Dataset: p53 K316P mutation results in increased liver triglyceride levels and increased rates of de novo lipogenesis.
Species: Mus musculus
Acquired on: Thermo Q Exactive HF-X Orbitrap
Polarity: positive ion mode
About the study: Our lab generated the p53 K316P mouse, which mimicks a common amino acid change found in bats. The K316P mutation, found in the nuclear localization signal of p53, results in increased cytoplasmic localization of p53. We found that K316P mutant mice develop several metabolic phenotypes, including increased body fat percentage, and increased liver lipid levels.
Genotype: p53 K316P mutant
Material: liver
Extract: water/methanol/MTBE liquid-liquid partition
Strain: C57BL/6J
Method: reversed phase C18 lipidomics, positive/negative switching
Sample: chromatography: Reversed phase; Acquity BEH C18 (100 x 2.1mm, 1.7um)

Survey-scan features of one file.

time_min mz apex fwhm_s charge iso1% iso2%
16.63 978.9421 9.6e5 14 1 69 -
16.63 948.9348 9.4e5 9 1 80 -
16.63 1099.9413 7.7e5 6 1 70 -
16.63 1179.0791 7.3e5 7 - - -
16.63 1239.1959 7.2e5 20 1 83 -
16.63 241.2356 6.7e5 90 - - -
16.65 621.6188 8.2e5 10 1 49 -
16.65 1573.4177 7.8e5 14 1 148 105
16.68 793.6858 7.9e6 10 1 62 17
16.68 1151.0487 5.1e6 9 1 73 36
16.68 1071.9102 3.8e6 7 1 76 32
16.68 649.6507 2.4e6 7 1 47 -
16.68 1087.8805 6.8e5 6 - - -
16.68 1213.1805 6.2e5 17 1 99 -
16.68 298.3470 5.2e5 103 - - -
16.70 1066.9539 1.5e7 9 1 81 32
16.70 1097.0227 1.3e7 9 1 77 32
16.70 1049.9276 6.7e6 9 1 79 34
16.70 1137.0330 3.5e6 9 1 83 39
16.70 799.7529 1.9e6 9 1 55 -
16.70 537.4467 1.4e6 8 - - -
16.70 771.7233 1.0e6 11 1 50 -
16.70 1101.9792 9.9e5 7 1 75 -
16.72 1071.0069 1.0e7 9 1 73 28
16.72 1044.9905 3.7e6 11 1 72 29
16.72 797.7396 2.7e6 9 1 52 -
16.72 1075.9619 8.6e5 6 1 64 -
16.72 1114.8280 4.0e5 70 - - -
16.72 852.7149 4.0e5 23 - - -
16.75 1123.0376 1.1e7 7 1 82 33
16.75 826.7743 1.9e6 9 - - -
16.75 773.7382 1.3e6 9 1 50 -
16.75 1127.9924 7.8e5 9 - - -
16.75 745.7082 6.4e5 9 - - -
16.75 765.5262 4.2e5 20 - - -
16.77 1173.0535 9.7e5 10 1 98 -
16.77 1870.6923 4.2e5 12 - - -
16.79 1018.9742 2.6e6 9 1 73 27
16.79 409.3315 3.8e5 55 - - -
16.79 861.7751 3.8e5 17 - - -
16.82 1149.0534 2.1e6 19 - - -
16.82 719.6911 5.3e5 7 - - -
16.84 992.9586 1.6e6 9 1 63 22
16.84 827.7118 3.8e5 63 - - -
16.87 1329.2374 2.4e6 8 1 113 -
16.87 1345.2329 1.3e6 6 1 105 58
16.87 1294.2007 8.5e5 6 1 128 61
16.87 1945.0215 7.3e5 10 2 118 -
16.87 1944.5241 7.0e5 10 1 124 106
16.87 785.7388 5.6e5 7 - - -
16.87 1218.8477 4.1e5 10 - - -
16.89 1111.0379 5.4e6 8 1 74 38
16.89 813.7693 8.2e5 10 - - -
16.89 1301.1366 7.4e5 8 1 61 -
16.89 339.1579 4.0e5 10 - - -
16.91 1059.0060 1.7e6 11 1 77 35
16.91 811.7561 1.4e6 11 1 46 -
16.91 818.7238 4.9e5 55 - - -
16.94 1085.0219 4.0e6 10 1 76 34
16.94 1275.1205 1.0e6 10 1 80 -
16.94 787.7529 4.5e5 8 - - -
16.96 1092.9689 2.6e6 9 1 88 -
16.96 1032.9905 6.5e5 11 1 67 -
16.96 340.3578 4.5e5 62 - - -
16.98 1352.1806 6.3e6 9 1 96 56
16.98 1150.0570 1.7e6 19 - - -
16.98 1806.6617 1.3e6 31 1 69 -
16.98 411.3474 1.1e6 125 - - -
16.98 1178.0692 7.5e5 9 - - -
16.98 1075.9408 7.3e5 6 - - -
16.98 1163.0584 6.7e5 17 - - -
16.98 565.5687 6.6e5 77 - - -
16.98 1140.8217 4.9e5 51 - - -
16.98 816.6417 4.1e5 49 - - -
16.98 389.3972 4.0e5 7 - - -
16.98 683.6019 4.0e5 79 - - -
17.01 1314.2245 1.5e7 7 1 110 51
17.01 1151.0490 9.8e6 7 1 93 41
17.01 1049.9271 9.7e6 7 1 84 36
17.01 1137.0331 7.6e6 7 1 79 37
17.01 1336.2009 6.9e6 7 1 103 60
17.01 793.6851 6.2e6 7 1 56 17
17.01 1798.2294 2.6e6 140 - - -
17.01 537.4464 1.5e6 9 1 40 -
17.01 1071.9089 1.3e6 11 1 82 -
17.01 1500.4075 7.4e5 9 1 110 -
17.01 891.8259 7.1e5 7 - - -
17.01 1916.0309 4.4e5 6 - - -
17.01 637.4683 4.4e5 24 - - -
17.01 327.2532 4.3e5 59 - - -
17.01 297.2985 4.3e5 56 - - -
17.01 607.3915 3.8e5 37 - - -
17.03 1175.0664 1.0e6 27 1 92 -
17.03 226.2167 6.8e5 104 - - -
17.03 269.2671 5.7e5 84 - - -
17.03 980.8644 4.9e5 37 - - -
17.03 383.3310 4.5e5 65 - - -
17.03 311.2946 4.2e5 40 - - -
17.03 806.7238 4.0e5 55 - - -
17.05 1800.2367 1.6e6 149 1 43 -
17.05 1826.2625 6.0e5 83 - - -
17.05 455.3883 5.8e5 60 - - -
17.05 1550.4243 4.5e5 6 - - -
17.08 799.7544 3.2e6 9 1 62 -
17.08 457.0713 5.8e5 94 - - -
17.08 809.5874 5.1e5 32 - - -
17.08 663.3368 4.6e5 49 - - -
17.08 1081.8038 4.5e5 32 - - -
17.08 945.7758 4.2e5 23 - - -
17.08 1136.8626 3.9e5 57 - - -
17.10 1073.0221 9.6e6 9 1 75 28
17.10 1094.9853 2.3e6 11 1 85 34
17.10 1130.0091 1.6e6 10 1 85 29
17.10 773.7390 1.4e6 9 1 57 -
17.10 1077.9665 1.2e6 9 1 72 -
17.10 1544.4472 5.9e5 6 1 84 -
17.10 1821.2139 5.2e5 102 - - -
17.10 600.4683 4.2e5 45 - - -
17.12 1125.0538 2.2e7 9 1 77 34
17.12 825.7713 5.2e6 10 1 55 -
17.12 827.7845 3.2e6 9 1 62 -
17.12 1209.1475 6.0e5 6 1 103 -
17.12 1180.0861 6.0e5 11 - - -
17.12 1146.9855 4.4e5 6 - - -
17.12 860.6674 4.3e5 69 - - -
17.12 512.4166 4.2e5 77 - - -
17.12 767.6954 4.0e5 52 - - -
17.15 1099.0381 1.9e7 11 1 79 33
17.15 1153.0761 2.4e6 7 - - -
17.15 801.7690 2.0e6 9 1 62 -
17.15 1103.9932 1.5e6 10 1 71 35
17.15 1871.7064 1.2e6 31 1 123 90
17.15 1183.1318 6.9e5 10 1 71 -
17.15 1169.1161 6.0e5 7 - - -
17.15 1119.9668 5.8e5 7 1 57 -
17.17 853.8027 1.7e6 16 1 53 -
17.17 329.1675 1.2e6 34 - - -
17.17 947.8821 4.6e5 29 - - -
17.17 1982.0377 4.3e5 6 1 115 -
17.20 1047.0065 1.4e6 10 1 81 -
17.20 1201.0837 5.2e5 24 1 82 -
17.20 1820.2108 4.5e5 87 - - -
17.20 591.5351 4.3e5 29 - - -
17.22 1459.3737 6.8e5 9 1 78 60
17.22 1827.2653 5.4e5 90 - - -
17.25 1177.0841 1.4e6 18 1 73 -
17.25 1020.9902 8.6e5 10 1 61 -
17.25 1582.4595 6.0e5 7 - - -
17.25 1080.9708 4.8e5 11 - - -
17.25 1218.8466 4.2e5 56 - - -
17.25 1140.8218 4.1e5 28 - - -
17.29 813.7699 1.3e6 10 1 52 -
17.29 1203.0992 4.3e5 25 1 103 -
17.29 1118.0089 4.2e5 8 - - -
17.32 1113.0535 3.8e6 13 1 79 31
17.32 1087.0377 3.1e6 10 1 92 34
17.32 787.7542 5.0e5 10 - - -
17.32 780.5532 4.2e5 53 - - -
17.34 1139.0689 3.1e6 10 1 77 31
17.34 1433.3557 2.7e6 13 1 101 61
17.34 1574.4324 5.3e5 13 1 117 -
17.34 1088.8029 5.1e5 75 - - -
17.34 931.7724 4.9e5 23 - - -
17.34 841.8002 4.6e5 8 - - -
17.34 861.7750 4.0e5 25 - - -
17.34 744.5853 3.8e5 25 - - -
17.36 1397.2995 8.4e5 8 1 107 -
17.36 839.7874 7.6e5 11 - - -
17.36 1061.0218 4.3e5 12 - - -
17.43 1525.4186 1.2e6 12 1 107 67
17.43 1062.0251 4.2e5 8 - - -
17.46 1618.4606 4.8e5 13 2 98 -
17.48 1094.9858 3.2e6 11 1 85 34
17.48 1165.0748 8.3e5 15 1 71 -
17.48 1597.5134 6.1e5 14 1 122 88
17.48 1807.6835 4.1e5 9 - - -
17.50 1179.0839 1.0e6 12 1 91 33
17.50 1077.9584 9.1e5 11 1 84 -
17.50 1728.2787 3.8e5 11 - - -
17.54 1399.3145 1.5e7 11 1 108 62
17.54 1127.0691 5.4e6 12 1 74 37
17.54 1153.0847 1.5e6 15 1 84 44
17.54 1382.2880 1.2e6 12 1 120 67
17.54 1404.2640 9.6e5 11 1 107 71
17.56 1420.2432 3.8e6 12 1 101 60
17.56 827.7857 1.5e6 12 1 56 23
17.56 1132.0241 1.1e6 12 1 71 28
17.58 1147.9986 8.0e5 13 1 89 46
17.58 761.6064 6.6e5 19 1 64 -
17.58 1106.0090 4.2e5 12 1 85 -
17.61 1101.0531 1.6e6 12 1 82 40
17.63 895.7153 4.9e6 18 1 64 -
17.63 893.7001 3.3e6 18 1 66 -
17.63 921.7297 2.3e6 16 1 53 -
17.63 919.7150 2.1e6 20 1 54 -
17.63 917.6999 1.5e6 21 1 51 -
17.63 923.7440 1.3e6 18 1 61 19
17.63 869.6996 9.4e5 16 1 55 -
17.63 871.7132 5.6e5 18 - - -
17.63 915.6845 5.5e5 20 - - -
17.63 1121.9845 4.7e5 11 1 75 -
17.63 226.9518 4.6e5 23 - - -
17.63 868.6881 4.2e5 13 - - -
17.66 365.2780 7.1e5 49 - - -
17.84 874.7877 2.3e7 5 1 55 -
17.84 872.7727 1.6e7 5 1 59 -
17.84 758.5717 1.2e7 5 1 44 -
17.84 786.6031 9.6e6 5 1 47 24
17.84 782.5719 9.2e6 5 1 47 -
17.84 810.6031 8.2e6 5 1 52 -
17.84 900.8027 8.1e6 5 1 62 -
17.84 898.7872 7.7e6 5 1 60 -
17.84 806.5723 7.0e6 5 1 51 -
17.84 760.5860 6.7e6 5 - - -
17.84 902.8174 4.9e6 5 - - -
17.84 896.7726 4.7e6 5 1 52 -
17.84 870.7572 3.9e6 5 1 60 -
17.84 846.7569 3.2e6 5 - - -
17.84 808.5852 3.0e6 5 - - -
17.84 922.7877 3.0e6 5 1 55 -
17.84 920.7731 2.6e6 5 1 50 -
17.84 924.8019 2.3e6 5 1 59 -
17.84 834.6037 2.0e6 6 - - -
17.84 627.5364 1.8e6 5 - - -
17.84 926.8164 1.5e6 5 1 68 -
17.84 894.7576 1.5e6 5 1 43 -
17.84 780.5550 1.4e6 6 - - -
17.84 891.6853 1.2e6 5 - - -
17.84 927.7425 1.2e6 5 1 61 -
17.84 943.7158 1.0e6 5 - - -
17.84 928.8331 1.0e6 5 1 62 -
17.84 929.7584 9.6e5 5 1 59 -
17.84 876.7167 9.2e5 5 - - -
17.84 844.7417 9.1e5 5 1 67 -
17.84 946.7882 9.1e5 5 - - -
17.84 948.8026 8.7e5 5 - - -
17.84 623.5053 8.3e5 5 - - -
17.84 925.7283 8.2e5 5 - - -
17.84 941.7015 8.0e5 5 1 73 -
17.84 625.5207 7.9e5 5 - - -
17.84 764.5260 7.6e5 5 - - -
17.84 930.8486 7.4e5 5 - - -
17.84 852.7164 7.3e5 5 - - -
17.84 597.4901 7.1e5 5 - - -
17.84 637.3070 6.9e5 5 - - -
17.84 950.8190 6.7e5 5 - - -
17.84 769.5563 6.0e5 5 - - -
17.94 876.8002 2.7e7 5 1 50 17
17.94 575.5043 2.6e7 5 1 40 -
17.94 601.5199 2.0e7 5 1 44 -
17.94 577.5200 2.0e7 5 1 39 9
17.94 900.8014 1.9e7 5 1 64 -
17.94 898.7858 1.9e7 5 1 64 -
17.94 758.5703 1.8e7 5 1 45 -
17.94 879.7420 1.6e7 5 1 60 -
17.94 786.6016 1.6e7 5 1 51 24
17.94 782.5704 1.4e7 5 1 51 -
17.94 810.6016 1.3e7 5 1 53 -
17.94 603.5356 1.2e7 5 1 40 14
17.94 896.7713 1.2e7 5 1 58 -
17.94 877.7266 1.2e7 5 1 62 -
17.94 599.5044 1.1e7 5 1 41 -
17.94 806.5706 1.1e7 5 1 52 -
17.94 760.5848 1.0e7 5 1 45 -
17.94 848.7710 1.0e7 5 1 53 -
17.94 870.7556 9.9e6 5 1 61 -
17.94 895.7155 9.6e6 5 1 54 -
17.94 893.7001 8.0e6 5 1 56 -
17.94 922.7861 7.8e6 5 1 61 -
17.94 846.7554 7.4e6 5 1 58 -
17.94 920.7714 6.5e6 5 1 59 -
17.94 924.8007 6.2e6 5 1 61 -
17.94 903.7420 6.1e6 5 1 60 -
17.94 905.7572 6.0e6 5 1 58 -
17.94 573.4887 5.7e6 5 1 38 -
17.94 894.7562 4.3e6 5 1 42 -
17.94 919.7149 3.9e6 5 1 54 -
17.94 926.8165 3.9e6 5 1 64 -
17.94 627.5357 3.7e6 5 1 36 -
17.94 853.7271 3.6e6 5 1 63 -
17.94 901.7290 3.5e6 5 1 61 -
17.94 855.7433 3.5e6 5 1 56 -
17.94 834.6021 3.4e6 5 - - -
17.94 921.7296 3.2e6 5 1 60 -
17.94 875.7187 3.0e6 5 1 64 -
17.94 549.4889 2.9e6 5 1 32 -
17.94 948.8013 2.7e6 5 - - -
17.94 917.7005 2.6e6 5 1 48 -
17.94 851.7118 2.5e6 5 1 59 -
17.94 928.8308 2.4e6 5 1 66 -
17.94 927.7408 2.4e6 5 1 65 -
17.94 551.5046 2.3e6 5 1 31 -
17.94 946.7860 2.3e6 5 - - -
17.94 844.7402 2.2e6 5 1 57 -
17.94 929.7567 2.1e6 5 1 46 -
17.94 891.6840 2.1e6 5 1 60 -
17.94 623.5043 2.0e6 5 1 44 -
17.94 597.4887 2.0e6 5 1 38 -
17.94 868.7406 1.9e6 5 - - -
17.94 734.5703 1.9e6 6 - - -
17.94 943.7153 1.8e6 5 1 49 -
17.94 925.7231 1.8e6 5 1 53 -
17.94 625.5203 1.7e6 5 1 26 -
17.94 780.5539 1.7e6 6 - - -
17.94 950.8168 1.7e6 5 - - -
17.94 930.8479 1.5e6 5 1 56 -
17.94 941.7003 1.4e6 5 1 70 -
17.94 764.5235 1.4e6 6 - - -
17.94 769.5574 1.3e6 5 - - -
17.94 629.5508 1.3e6 5 - - -
17.94 869.6989 1.3e6 5 1 69 -
17.94 958.8798 1.1e6 5 1 47 -
17.94 931.7715 1.1e6 5 1 59 -
17.94 867.6846 1.1e6 5 1 70 -
17.94 547.4732 1.0e6 5 - - -
17.94 637.3062 1.0e6 5 - - -
17.94 956.8651 9.9e5 6 - - -
17.94 915.6852 9.2e5 5 1 59 -
17.94 945.7294 9.1e5 5 1 62 -
17.94 814.6290 9.1e5 7 - - -
17.94 899.7084 9.1e5 5 - - -
17.94 944.8649 8.5e5 6 - - -
17.94 631.5670 8.0e5 5 - - -
17.94 651.5357 7.5e5 5 - - -
17.94 860.7731 7.4e5 5 - - -
17.94 732.5515 7.0e5 5 - - -
17.94 820.7405 6.9e5 5 - - -
17.94 822.7542 6.9e5 5 - - -
17.94 849.6960 6.4e5 7 - - -
17.94 615.4984 6.1e5 5 1 35 -
17.94 437.1940 6.1e5 5 - - -
17.94 631.6222 5.6e5 5 - - -
17.94 953.7567 5.6e5 9 - - -
17.94 967.7151 5.6e5 5 - - -
17.94 605.6067 5.1e5 5 - - -
17.94 520.5101 5.0e5 13 1 37 -
17.94 416.2154 4.9e5 5 - - -
17.94 453.1682 4.7e5 24 - - -
17.94 633.6386 4.4e5 5 - - -
17.94 888.7622 4.0e5 5 - - -
17.94 969.7265 4.0e5 5 - - -
17.94 776.5782 3.9e5 4 - - -
18.10 786.6017 1.7e6 7 1 51 -
18.10 782.5703 1.5e6 8 1 46 -
18.10 810.6016 1.2e6 7 1 52 -
18.10 760.5848 1.1e6 8 1 47 -
18.10 806.5708 1.1e6 8 1 60 -
18.10 759.5738 9.5e5 7 - - -
18.10 784.5842 5.7e5 9 - - -
18.77 881.7558 9.8e5 50 1 54 22
18.77 897.7278 7.6e5 47 1 50 20
18.79 879.7415 1.7e6 48 - - -
18.79 895.7154 1.3e6 48 1 58 -
18.79 877.7269 9.7e5 49 1 64 -
18.85 893.7000 9.1e5 46 1 53 -
18.85 921.7296 4.8e5 47 1 59 -
18.87 880.7453 9.5e5 47 - - -
18.87 905.7570 6.2e5 47 - - -
18.87 903.7423 5.3e5 48 1 62 -
18.87 919.7151 4.9e5 45 - - -
